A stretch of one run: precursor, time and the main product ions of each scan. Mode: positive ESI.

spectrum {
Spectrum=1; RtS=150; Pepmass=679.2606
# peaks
292.209 : 2.4
325.018 : 3.0
337.105 : 48.7
337.288 : 3.7
338.106 : 13.4
361.984 : 2.7
365.136 : 100.0
366.142 : 16.9
388.052 : 2.5
462.134 : 3.0
}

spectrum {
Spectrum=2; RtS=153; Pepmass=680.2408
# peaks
337.105 : 36.5
338.106 : 8.1
339.110 : 5.3
365.136 : 100.0
366.097 : 2.2
366.135 : 13.6
367.145 : 5.3
455.065 : 2.2
578.652 : 3.0
622.052 : 3.0
}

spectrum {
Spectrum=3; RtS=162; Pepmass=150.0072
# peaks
105.030 : 100.0
132.000 : 31.8
140.040 : 48.5
148.034 : 48.5
150.009 : 81.8
}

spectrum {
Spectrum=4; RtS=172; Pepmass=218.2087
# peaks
105.028 : 21.6
140.008 : 9.8
167.059 : 10.8
171.045 : 9.2
180.005 : 10.2
195.046 : 11.4
199.098 : 8.9
215.018 : 10.8
216.051 : 10.2
218.208 : 100.0
}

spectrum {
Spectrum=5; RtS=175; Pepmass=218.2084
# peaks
105.028 : 100.0
163.005 : 19.1
177.004 : 20.0
178.002 : 23.8
190.953 : 19.1
193.179 : 19.1
195.053 : 30.5
204.048 : 21.0
215.020 : 54.3
218.207 : 81.0
}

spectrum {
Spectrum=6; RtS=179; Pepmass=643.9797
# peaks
149.056 : 100.0
334.098 : 59.3
339.100 : 87.1
360.019 : 48.2
364.969 : 51.9
428.769 : 57.4
486.568 : 48.2
506.537 : 59.3
525.971 : 59.3
641.013 : 92.7
}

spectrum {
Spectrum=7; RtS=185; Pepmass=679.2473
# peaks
317.020 : 2.4
337.106 : 36.4
338.108 : 7.4
365.054 : 2.5
365.134 : 100.0
366.139 : 21.6
367.136 : 4.6
477.996 : 2.7
517.554 : 2.4
563.343 : 2.9
}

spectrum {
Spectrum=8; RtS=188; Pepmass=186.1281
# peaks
89.037 : 8.7
127.090 : 24.6
145.105 : 15.3
160.952 : 9.0
162.958 : 8.7
163.112 : 100.0
164.055 : 9.9
167.018 : 10.8
181.122 : 42.3
186.129 : 33.0
}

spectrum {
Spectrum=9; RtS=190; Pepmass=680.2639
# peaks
325.026 : 3.3
337.103 : 44.6
338.107 : 9.3
339.109 : 2.7
365.135 : 100.0
366.139 : 20.7
367.139 : 3.0
367.163 : 4.4
622.032 : 3.4
677.733 : 2.4
}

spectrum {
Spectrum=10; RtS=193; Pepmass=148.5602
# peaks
105.027 : 100.0
130.000 : 14.0
132.002 : 21.1
}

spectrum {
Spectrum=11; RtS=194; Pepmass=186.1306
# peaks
93.030 : 4.6
145.101 : 28.0
146.108 : 4.6
163.113 : 100.0
164.115 : 11.7
165.111 : 5.4
168.114 : 4.8
175.065 : 4.6
181.012 : 8.1
181.124 : 18.2
}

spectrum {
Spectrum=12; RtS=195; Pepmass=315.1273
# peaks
105.028 : 10.7
149.056 : 100.0
150.059 : 10.1
279.922 : 2.1
}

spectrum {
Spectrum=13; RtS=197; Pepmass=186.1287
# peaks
75.020 : 7.8
79.013 : 9.1
105.024 : 7.8
107.050 : 7.5
111.038 : 8.4
127.093 : 15.9
145.015 : 9.4
149.006 : 10.4
163.112 : 100.0
181.126 : 29.5
}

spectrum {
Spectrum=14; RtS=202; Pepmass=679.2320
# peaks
337.102 : 60.6
338.113 : 8.5
339.109 : 4.2
365.136 : 100.0
366.138 : 17.7
367.144 : 5.1
488.068 : 2.4
525.584 : 2.7
528.092 : 3.2
556.922 : 3.1
}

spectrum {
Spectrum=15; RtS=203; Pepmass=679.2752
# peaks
203.109 : 3.4
337.104 : 72.7
338.102 : 11.5
339.115 : 4.3
365.084 : 4.5
365.137 : 100.0
366.137 : 28.8
367.148 : 9.3
375.992 : 4.4
478.896 : 3.5
}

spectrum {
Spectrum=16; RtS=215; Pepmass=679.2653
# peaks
337.105 : 41.0
339.118 : 4.8
365.137 : 100.0
366.134 : 24.6
367.143 : 6.1
462.916 : 4.1
474.027 : 3.2
519.498 : 3.8
551.044 : 3.7
667.056 : 3.9
}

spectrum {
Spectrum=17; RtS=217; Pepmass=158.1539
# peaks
115.937 : 52.5
124.999 : 55.0
128.948 : 45.0
130.061 : 40.0
134.988 : 55.0
135.937 : 47.5
142.962 : 45.0
146.051 : 100.0
}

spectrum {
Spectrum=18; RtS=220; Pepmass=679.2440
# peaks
243.099 : 3.3
337.104 : 38.8
338.113 : 11.5
339.106 : 3.5
365.135 : 100.0
366.139 : 18.6
367.141 : 4.4
368.209 : 3.2
375.063 : 4.2
475.010 : 3.1
}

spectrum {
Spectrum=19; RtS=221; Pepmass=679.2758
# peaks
190.912 : 3.3
276.972 : 3.1
298.987 : 2.9
337.104 : 54.5
338.105 : 11.3
365.137 : 100.0
366.142 : 26.3
367.142 : 5.1
491.391 : 2.6
495.569 : 2.8
}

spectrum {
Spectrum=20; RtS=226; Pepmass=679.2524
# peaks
311.005 : 3.9
320.179 : 3.4
337.107 : 36.2
338.112 : 10.5
365.136 : 100.0
366.143 : 21.9
396.404 : 4.1
407.958 : 3.6
460.459 : 3.4
628.047 : 3.8
}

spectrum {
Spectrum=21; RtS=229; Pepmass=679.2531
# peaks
337.105 : 52.0
338.109 : 8.1
363.202 : 5.4
365.135 : 100.0
365.178 : 5.7
366.141 : 27.0
367.152 : 7.8
436.973 : 4.1
493.930 : 3.5
615.041 : 3.7
}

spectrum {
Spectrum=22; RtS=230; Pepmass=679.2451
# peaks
337.023 : 3.0
337.101 : 49.2
338.106 : 25.5
365.136 : 100.0
366.140 : 26.8
367.133 : 4.1
389.046 : 3.0
421.029 : 3.5
631.510 : 3.2
661.373 : 3.6
}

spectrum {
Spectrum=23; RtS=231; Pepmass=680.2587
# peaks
147.060 : 3.0
333.062 : 2.7
337.105 : 45.4
338.109 : 7.0
365.137 : 100.0
366.138 : 28.2
367.142 : 9.9
622.006 : 2.5
649.924 : 2.4
678.028 : 4.1
}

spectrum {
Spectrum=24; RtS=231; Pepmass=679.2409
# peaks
145.085 : 3.4
337.104 : 39.8
338.106 : 6.5
339.112 : 4.3
365.136 : 100.0
366.140 : 25.3
367.136 : 5.0
368.169 : 3.4
457.287 : 3.1
633.533 : 4.0
}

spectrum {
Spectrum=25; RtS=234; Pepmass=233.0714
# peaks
105.029 : 48.4
139.965 : 35.5
209.061 : 100.0
212.989 : 38.7
215.022 : 29.0
218.066 : 51.6
}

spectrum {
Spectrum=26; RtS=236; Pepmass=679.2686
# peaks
332.981 : 3.7
337.104 : 38.3
338.112 : 13.9
339.111 : 3.1
365.136 : 100.0
366.138 : 16.5
495.099 : 3.0
552.240 : 2.7
606.052 : 2.7
622.028 : 2.4
}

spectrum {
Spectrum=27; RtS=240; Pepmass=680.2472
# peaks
315.002 : 3.5
337.104 : 41.2
338.104 : 10.2
365.135 : 100.0
366.138 : 23.2
370.978 : 3.6
382.986 : 3.5
388.069 : 3.1
483.099 : 3.2
488.050 : 4.5
}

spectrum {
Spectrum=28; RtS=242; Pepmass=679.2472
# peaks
296.136 : 5.5
320.130 : 3.4
337.104 : 38.5
338.107 : 16.0
365.135 : 100.0
365.180 : 5.3
366.140 : 19.1
367.145 : 7.9
391.235 : 4.5
570.975 : 3.5
}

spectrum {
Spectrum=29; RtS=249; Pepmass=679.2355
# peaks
219.081 : 2.5
337.106 : 39.5
338.108 : 17.1
339.100 : 2.3
365.136 : 100.0
366.140 : 9.8
366.179 : 2.6
479.287 : 2.4
610.354 : 2.5
669.858 : 3.3
}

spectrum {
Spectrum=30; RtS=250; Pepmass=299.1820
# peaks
95.077 : 4.4
139.106 : 4.6
147.063 : 5.4
246.985 : 4.2
253.172 : 11.5
255.037 : 3.9
279.225 : 4.7
282.275 : 3.9
297.244 : 6.9
299.181 : 100.0
}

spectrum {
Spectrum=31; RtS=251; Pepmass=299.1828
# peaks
106.042 : 5.9
203.107 : 5.3
235.092 : 7.7
245.953 : 6.1
252.104 : 9.1
253.178 : 6.1
263.237 : 8.0
280.156 : 6.9
285.073 : 9.3
299.180 : 100.0
}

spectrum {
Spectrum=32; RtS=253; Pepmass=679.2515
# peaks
150.063 : 2.4
236.999 : 2.6
259.983 : 3.1
334.132 : 3.2
337.104 : 46.7
338.109 : 20.3
339.111 : 5.0
365.134 : 100.0
366.142 : 23.1
622.022 : 3.6
}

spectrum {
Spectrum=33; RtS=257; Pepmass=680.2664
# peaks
99.002 : 3.2
193.101 : 3.7
337.104 : 42.9
338.105 : 11.2
365.088 : 3.1
365.137 : 100.0
366.142 : 23.0
367.142 : 7.8
372.243 : 4.3
529.412 : 4.3
}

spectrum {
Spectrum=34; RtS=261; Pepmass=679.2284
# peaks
221.040 : 3.2
323.113 : 3.7
337.068 : 4.8
337.104 : 32.0
338.114 : 9.3
339.021 : 3.4
365.136 : 100.0
366.139 : 33.4
367.140 : 17.0
412.206 : 4.0
}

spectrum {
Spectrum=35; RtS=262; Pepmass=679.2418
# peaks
333.084 : 2.6
337.044 : 2.5
337.106 : 33.5
338.109 : 8.7
365.137 : 100.0
366.136 : 14.5
367.142 : 6.3
388.918 : 3.3
509.079 : 2.5
644.994 : 2.5
}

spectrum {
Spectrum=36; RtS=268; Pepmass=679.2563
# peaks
303.161 : 3.7
337.101 : 64.4
338.110 : 13.9
365.134 : 100.0
365.294 : 4.4
366.135 : 24.6
367.138 : 5.8
379.994 : 3.4
474.255 : 3.4
531.118 : 3.0
}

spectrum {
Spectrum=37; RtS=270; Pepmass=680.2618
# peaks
257.007 : 2.5
337.104 : 69.3
337.147 : 3.1
338.107 : 11.2
339.112 : 4.6
340.212 : 2.5
365.136 : 100.0
366.136 : 14.3
367.145 : 2.2
540.396 : 2.7
}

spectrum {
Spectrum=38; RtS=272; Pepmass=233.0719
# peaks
105.026 : 7.5
189.031 : 6.4
191.098 : 7.3
192.975 : 10.3
194.027 : 5.5
209.061 : 10.8
217.132 : 8.6
233.074 : 100.0
}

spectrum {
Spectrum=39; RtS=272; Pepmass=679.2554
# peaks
196.060 : 2.2
337.102 : 27.6
338.107 : 18.6
365.136 : 100.0
366.139 : 17.8
367.137 : 4.7
367.992 : 2.4
394.164 : 2.4
415.247 : 2.5
517.114 : 2.4
}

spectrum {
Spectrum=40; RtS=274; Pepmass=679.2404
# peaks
177.032 : 2.7
337.107 : 54.5
337.153 : 4.2
338.107 : 14.9
365.135 : 100.0
366.134 : 12.4
366.163 : 4.5
367.131 : 6.2
468.040 : 2.8
519.571 : 5.0
}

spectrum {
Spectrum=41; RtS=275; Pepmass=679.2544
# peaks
264.246 : 3.1
310.980 : 2.5
337.103 : 32.5
338.106 : 11.0
339.120 : 2.7
365.133 : 100.0
366.138 : 16.4
367.137 : 6.1
527.524 : 2.6
544.608 : 2.6
}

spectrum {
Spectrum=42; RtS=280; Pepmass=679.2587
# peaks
90.977 : 3.5
149.102 : 3.7
334.099 : 3.3
335.991 : 3.0
337.103 : 50.4
338.110 : 25.7
365.135 : 100.0
366.137 : 20.9
367.138 : 4.7
368.188 : 3.0
}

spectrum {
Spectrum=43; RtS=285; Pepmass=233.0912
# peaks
160.034 : 58.6
160.990 : 69.0
173.130 : 55.2
192.949 : 93.1
193.018 : 79.3
229.939 : 100.0
}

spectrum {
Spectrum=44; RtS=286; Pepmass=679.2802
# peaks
201.097 : 3.4
335.258 : 2.9
336.233 : 4.4
337.105 : 52.8
338.104 : 11.9
365.137 : 100.0
366.138 : 18.1
367.173 : 2.5
476.154 : 2.6
640.034 : 3.1
}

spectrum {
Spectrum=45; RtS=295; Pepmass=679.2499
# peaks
167.089 : 2.7
186.962 : 3.0
337.103 : 67.8
338.108 : 17.4
353.275 : 3.0
365.069 : 3.3
365.134 : 100.0
366.142 : 14.6
367.139 : 4.1
619.187 : 3.8
}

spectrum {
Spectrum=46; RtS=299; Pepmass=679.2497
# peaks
291.122 : 2.2
337.103 : 47.0
338.105 : 6.2
339.105 : 2.2
365.136 : 100.0
366.141 : 16.0
367.152 : 3.7
}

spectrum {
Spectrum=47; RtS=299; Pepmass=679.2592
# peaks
296.918 : 2.4
337.103 : 53.4
338.101 : 12.6
339.107 : 3.2
365.135 : 100.0
366.137 : 28.1
367.139 : 3.9
381.014 : 2.7
638.995 : 2.9
677.450 : 4.9
}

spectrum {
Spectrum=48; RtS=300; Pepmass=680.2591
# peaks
243.091 : 2.5
337.104 : 34.0
337.153 : 3.3
338.112 : 10.2
339.104 : 2.2
365.136 : 100.0
366.139 : 15.9
367.140 : 3.3
485.267 : 2.9
678.256 : 2.5
}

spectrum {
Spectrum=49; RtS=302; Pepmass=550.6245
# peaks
228.969 : 7.3
296.030 : 6.4
319.229 : 6.7
337.107 : 24.5
353.147 : 6.4
365.146 : 14.7
401.201 : 8.0
507.828 : 8.6
547.916 : 8.9
550.629 : 100.0
}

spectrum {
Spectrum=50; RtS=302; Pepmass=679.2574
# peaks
159.096 : 3.4
337.107 : 60.4
338.107 : 11.8
339.116 : 3.8
365.136 : 100.0
366.137 : 19.7
367.141 : 4.2
450.135 : 2.6
466.992 : 2.9
559.395 : 2.4
}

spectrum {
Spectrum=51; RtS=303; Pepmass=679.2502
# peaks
337.106 : 37.6
338.105 : 17.3
365.135 : 100.0
366.141 : 22.4
367.136 : 2.6
397.030 : 2.2
457.094 : 2.3
637.464 : 2.3
675.463 : 3.2
}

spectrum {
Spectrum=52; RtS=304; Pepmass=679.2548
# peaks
221.139 : 2.1
337.104 : 46.7
337.145 : 2.7
338.108 : 11.4
365.137 : 100.0
366.141 : 23.3
367.144 : 2.1
}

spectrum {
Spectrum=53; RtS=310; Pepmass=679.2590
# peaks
310.273 : 2.5
313.222 : 2.5
337.104 : 53.6
338.105 : 13.0
364.984 : 2.4
365.134 : 100.0
366.140 : 19.3
367.136 : 3.2
677.374 : 2.4
677.546 : 2.9
}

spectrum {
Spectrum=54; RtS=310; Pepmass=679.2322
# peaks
335.265 : 3.1
337.105 : 44.2
338.106 : 7.8
365.136 : 100.0
366.139 : 21.0
367.141 : 5.7
677.440 : 2.4
}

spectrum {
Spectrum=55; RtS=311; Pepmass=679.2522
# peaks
337.106 : 46.1
338.106 : 7.7
339.109 : 3.5
365.134 : 100.0
366.145 : 13.4
367.143 : 6.8
}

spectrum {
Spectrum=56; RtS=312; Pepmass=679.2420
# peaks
243.103 : 2.4
337.104 : 54.3
338.105 : 8.0
339.112 : 2.8
365.135 : 100.0
366.140 : 22.4
419.087 : 2.5
}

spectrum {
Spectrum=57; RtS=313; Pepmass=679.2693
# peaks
337.102 : 41.8
338.107 : 14.0
339.110 : 4.8
365.136 : 100.0
366.138 : 22.2
419.882 : 2.7
}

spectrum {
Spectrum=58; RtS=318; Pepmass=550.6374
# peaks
223.074 : 10.2
253.098 : 7.5
337.097 : 17.0
337.123 : 14.6
338.100 : 19.0
372.711 : 7.1
477.298 : 7.1
509.295 : 8.2
548.042 : 7.8
550.632 : 100.0
}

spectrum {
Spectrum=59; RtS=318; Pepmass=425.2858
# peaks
149.045 : 4.4
216.851 : 4.9
254.170 : 7.8
265.250 : 8.7
311.135 : 4.9
365.132 : 12.5
367.198 : 4.6
401.057 : 4.6
423.299 : 6.1
425.287 : 100.0
}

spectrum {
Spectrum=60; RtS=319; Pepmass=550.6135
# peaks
125.065 : 25.0
163.072 : 42.5
164.076 : 37.5
305.264 : 46.2
325.114 : 28.7
337.106 : 100.0
347.002 : 27.5
484.927 : 23.7
509.820 : 25.0
548.045 : 36.2
}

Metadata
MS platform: maXis
Study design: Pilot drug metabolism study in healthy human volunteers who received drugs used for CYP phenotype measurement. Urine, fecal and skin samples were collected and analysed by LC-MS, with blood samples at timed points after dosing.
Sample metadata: run type: blank
Project: DrugMetabolism
